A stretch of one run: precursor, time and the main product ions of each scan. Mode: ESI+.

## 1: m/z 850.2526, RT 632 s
149.0479 11
223.0661 15
281.0548 19
285.0108 16
299.0634 21
300.0613 10
341.0187 17
355.0718 100
356.0728 30
357.0728 13
359.0311 26
371.1047 30
372.1028 11
429.0919 20

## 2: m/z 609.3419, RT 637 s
223.0611 4
355.0796 5
356.0802 6
607.3250 26
609.3419 100

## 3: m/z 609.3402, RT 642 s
115.9679 2
117.9607 3
119.9572 2
355.0698 2
607.3303 23
609.3423 100

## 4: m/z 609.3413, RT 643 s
80.9503 2
108.0877 2
117.9604 4
223.0683 3
355.0678 3
607.3240 35
609.3405 100

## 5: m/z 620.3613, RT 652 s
219.1764 8
289.9468 6
331.9560 9
351.9632 8
393.9736 20
413.9792 14
415.9734 12
455.9900 18
457.9843 5
475.9960 19
477.9914 39
540.0081 100
541.0112 10
558.0186 30

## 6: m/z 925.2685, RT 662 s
223.0645 17
281.0541 15
299.0644 19
341.0196 14
355.0721 100
356.0728 36
357.0695 19
359.0303 22
360.0320 10
371.1020 40
372.1020 11
373.0982 11
429.0900 38
445.1211 14

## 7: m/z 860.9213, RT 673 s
235.1660 5
337.1120 5
467.3117 6
860.9251 100

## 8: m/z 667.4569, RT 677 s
115.9658 4
438.2837 4
667.4546 100

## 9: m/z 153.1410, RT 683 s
111.0918 5
125.1085 11
138.1183 5
153.1401 100

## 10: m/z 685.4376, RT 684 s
685.4377 100

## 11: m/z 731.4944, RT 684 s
69.0468 13
495.2676 6
551.3387 3
607.3923 4
663.4515 4
686.4417 24
687.3436 2
687.4457 100
688.4482 21
691.4206 2

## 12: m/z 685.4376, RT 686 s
685.4377 100

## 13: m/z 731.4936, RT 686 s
69.0469 20
80.9509 5
647.4225 4
663.4479 4
685.4387 3
686.4381 21
687.4440 100
688.4493 27
689.4528 7

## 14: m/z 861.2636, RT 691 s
216.9222 3
355.0733 2
467.8085 2
496.8321 2
670.4612 2
861.2615 100

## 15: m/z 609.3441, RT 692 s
80.9495 2
129.9900 2
132.9904 1
607.3275 27
609.3422 100

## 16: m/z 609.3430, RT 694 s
80.9515 1
129.9920 2
226.9476 2
607.3289 23
609.3406 100

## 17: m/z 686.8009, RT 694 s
216.9258 18
683.4252 9
686.8042 100

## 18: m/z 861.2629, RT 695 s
206.9018 1
208.8950 1
216.9237 2
861.2630 100

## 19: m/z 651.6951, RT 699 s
90.9786 6
132.9889 5
158.9673 5
216.9241 12
583.9066 6
651.6938 100

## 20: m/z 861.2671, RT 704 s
90.9779 2
117.9619 2
158.9686 3
197.9739 2
216.9272 2
226.9557 3
245.8551 2
438.2970 2
467.8141 2
687.1583 2
859.2047 2
861.2616 100

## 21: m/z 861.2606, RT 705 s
158.9631 2
216.9273 3
226.9535 5
265.9620 2
851.5764 2
861.2625 100

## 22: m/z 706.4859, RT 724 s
216.9253 13
218.9220 5
226.9456 4
257.9338 3
706.4791 100

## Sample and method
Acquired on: maXis
Run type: blank
Method: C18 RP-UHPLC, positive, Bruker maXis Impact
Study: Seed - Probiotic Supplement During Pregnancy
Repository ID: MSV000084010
